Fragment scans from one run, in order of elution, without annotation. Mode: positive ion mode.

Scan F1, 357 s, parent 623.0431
269.937 5%
331.956 8%
351.963 6%
353.955 5%
393.971 15%
413.974 13%
415.972 15%
455.987 19%
457.985 5%
475.995 20%
477.989 34%
540.007 100%
541.009 11%
558.017 27%
559.019 6%

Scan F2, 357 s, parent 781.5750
309.258 32%
310.262 8%
337.256 14%
355.265 68%
356.264 14%
357.279 6%
373.275 100%
374.278 24%
375.282 6%
391.285 53%
392.288 12%

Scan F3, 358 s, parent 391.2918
81.070 13%
91.056 8%
93.071 16%
95.086 12%
105.071 24%
107.087 20%
109.102 11%
119.086 21%
121.101 17%
131.086 21%
133.101 23%
135.118 14%
143.087 12%
145.102 100%
146.105 11%
147.118 28%
149.133 31%
157.103 14%
159.118 32%
161.133 19%
171.118 10%
173.133 15%
185.132 13%
187.148 12%
199.149 47%
201.164 25%
209.133 8%
213.165 30%
215.179 24%
227.143 11%
227.179 18%
259.169 8%
309.258 90%
310.262 22%
337.251 14%
355.264 30%

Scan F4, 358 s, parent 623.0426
331.955 7%
351.958 8%
393.973 16%
395.967 5%
413.979 10%
415.970 9%
455.990 18%
457.984 7%
475.998 16%
477.989 35%
540.006 100%
541.004 8%
558.015 32%

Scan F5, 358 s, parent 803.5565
413.266 100%
414.272 23%
415.282 13%

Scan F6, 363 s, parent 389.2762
91.055 8%
105.070 19%
107.087 13%
119.087 20%
121.101 11%
131.086 10%
133.101 22%
143.087 11%
145.102 42%
146.105 12%
147.117 100%
148.122 10%
149.132 7%
157.103 14%
159.116 18%
161.134 13%
169.104 9%
171.118 11%
173.134 9%
185.132 16%
197.134 16%
199.148 26%
201.164 12%
211.148 10%
212.153 9%
213.164 21%
214.172 7%
215.182 14%
307.239 18%
308.249 7%
309.262 8%
317.225 9%
325.253 49%
335.239 8%
353.247 13%
355.263 8%

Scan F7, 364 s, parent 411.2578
119.086 7%
123.046 5%
126.021 3%
135.117 4%
159.118 4%
241.112 4%
411.252 100%

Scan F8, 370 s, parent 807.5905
411.256 5%
413.261 16%
415.281 100%
416.285 25%
417.289 6%
433.288 7%
434.299 6%

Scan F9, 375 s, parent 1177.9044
357.280 75%
358.283 18%
375.290 38%
376.293 9%
393.301 6%
767.582 11%
768.586 6%
785.592 100%
786.596 53%
787.598 15%

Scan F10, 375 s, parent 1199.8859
415.283 77%
416.286 19%
433.293 4%
807.574 100%
808.578 54%
809.582 15%

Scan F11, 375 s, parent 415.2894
81.070 13%
95.086 18%
105.070 17%
107.087 27%
109.102 14%
119.086 12%
121.102 15%
133.103 33%
135.118 35%
147.117 36%
149.132 30%
159.117 11%
161.134 39%
163.149 16%
167.109 11%
175.151 19%
177.130 12%
187.146 14%
189.166 25%
195.140 16%
201.163 12%
215.181 20%
221.154 20%
229.194 15%
235.169 16%
243.213 14%
247.171 30%
249.184 14%
261.184 21%
263.199 12%
275.204 19%
357.280 100%
358.280 38%
395.228 58%
396.230 28%
413.237 60%

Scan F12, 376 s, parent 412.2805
215.178 5%
247.169 5%
339.269 5%
357.279 100%
358.283 17%

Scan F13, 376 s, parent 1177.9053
357.280 85%
358.283 21%
375.290 41%
376.294 11%
393.300 7%
767.581 11%
768.586 5%
785.593 100%
786.596 53%
787.600 15%

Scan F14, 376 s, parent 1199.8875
415.282 79%
416.286 20%
433.293 4%
807.574 100%
808.578 53%
809.579 14%

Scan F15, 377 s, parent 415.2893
91.054 17%
93.071 28%
95.085 30%
99.045 16%
105.071 20%
107.086 27%
109.102 17%
119.086 30%
121.102 43%
133.106 23%
135.116 65%
145.100 27%
147.116 27%
149.134 35%
153.091 20%
159.117 19%
161.131 33%
163.147 15%
173.135 13%
175.146 18%
189.161 14%
195.141 37%
201.164 21%
211.149 14%
215.179 30%
221.154 13%
225.162 13%
227.177 21%
229.197 39%
247.167 24%
263.201 15%
357.280 100%
358.279 26%
395.226 89%
396.227 29%
413.236 88%

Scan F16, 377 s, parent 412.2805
119.087 4%
121.103 4%
135.118 5%
149.134 4%
161.132 6%
163.151 5%
175.149 6%
193.122 4%
215.184 4%
221.156 6%
247.168 5%
261.183 6%
275.202 8%
339.269 11%
357.280 100%
358.283 16%
395.229 7%
397.308 8%

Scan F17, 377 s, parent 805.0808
415.283 100%
416.285 20%
433.293 6%
608.419 7%
608.919 6%

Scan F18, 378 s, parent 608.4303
339.266 5%
357.280 100%
358.284 26%
359.283 6%
403.273 6%
412.276 10%
421.786 4%
431.251 12%
449.257 14%

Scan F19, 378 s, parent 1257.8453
473.242 100%
474.249 19%
475.241 29%
476.238 7%
865.534 32%
866.539 13%
867.529 12%
868.536 6%

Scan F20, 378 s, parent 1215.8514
155.069 5%
821.519 14%
822.520 7%
823.535 100%
824.540 44%
825.547 19%
827.544 10%
828.540 4%
829.563 20%
830.557 6%

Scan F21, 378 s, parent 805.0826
413.266 24%
414.269 6%
415.282 100%
416.285 19%
433.293 5%

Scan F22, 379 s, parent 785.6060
339.268 8%
355.264 16%
356.267 5%
357.279 100%
358.283 26%
373.274 10%
375.288 5%

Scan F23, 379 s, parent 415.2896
93.072 5%
105.070 5%
107.087 6%
109.101 4%
119.086 6%
121.102 9%
133.101 5%
135.118 7%
145.099 7%
147.118 11%
159.118 12%
161.133 9%
171.116 4%
173.134 7%
184.123 4%
185.134 5%
187.147 4%
189.165 6%
201.164 5%
211.147 5%
213.164 8%
217.195 4%
229.158 4%
235.168 4%
247.174 7%
337.258 6%
355.263 8%
357.279 10%
395.231 4%
397.310 12%
398.316 8%
413.266 100%

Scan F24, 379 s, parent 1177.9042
357.280 100%
358.283 26%
373.276 8%
375.290 42%
376.295 14%
393.299 8%
765.563 5%
766.574 4%
767.577 7%
768.588 5%
783.572 27%
784.583 16%
785.594 96%
786.595 57%
787.597 9%

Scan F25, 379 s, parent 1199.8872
413.267 100%
414.269 35%
415.283 81%
416.287 23%
417.285 5%
433.292 6%
805.555 17%
806.559 11%
807.571 71%
808.581 33%
809.580 10%

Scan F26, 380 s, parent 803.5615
413.266 100%
414.270 25%
415.282 31%
416.284 5%

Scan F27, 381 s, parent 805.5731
357.282 5%
413.267 100%
414.270 27%
415.282 67%
416.285 17%

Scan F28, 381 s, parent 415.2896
81.069 6%
95.086 8%
105.071 5%
107.086 14%
109.100 6%
119.087 18%
121.101 9%
133.102 19%
135.117 9%
143.085 7%
145.102 10%
147.115 12%
149.135 7%
159.119 7%
161.132 6%
171.115 6%
173.134 7%
174.139 4%
175.147 11%
187.150 5%
193.123 5%
195.138 5%
199.152 5%
213.164 5%
215.180 8%
227.179 12%
247.166 9%
254.206 5%
255.212 8%
337.251 5%
355.264 10%
357.277 6%
358.280 5%
397.308 25%
398.311 8%
413.265 100%

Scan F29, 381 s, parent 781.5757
337.253 5%
339.268 7%
355.264 15%
357.280 100%
358.284 16%
373.274 14%

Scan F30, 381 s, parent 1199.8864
413.266 88%
414.276 22%
415.281 100%
416.286 24%
417.296 7%
433.291 4%
805.563 10%
806.564 7%
807.575 94%
808.578 52%
809.571 10%

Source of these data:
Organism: Homo sapiens
Mass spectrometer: maXis
Clinical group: Crohn's disease
Material: feces
Title: IBD 200 Human Fecal and Serum Samples 020520
Keywords: human, fecal, IBD
Repository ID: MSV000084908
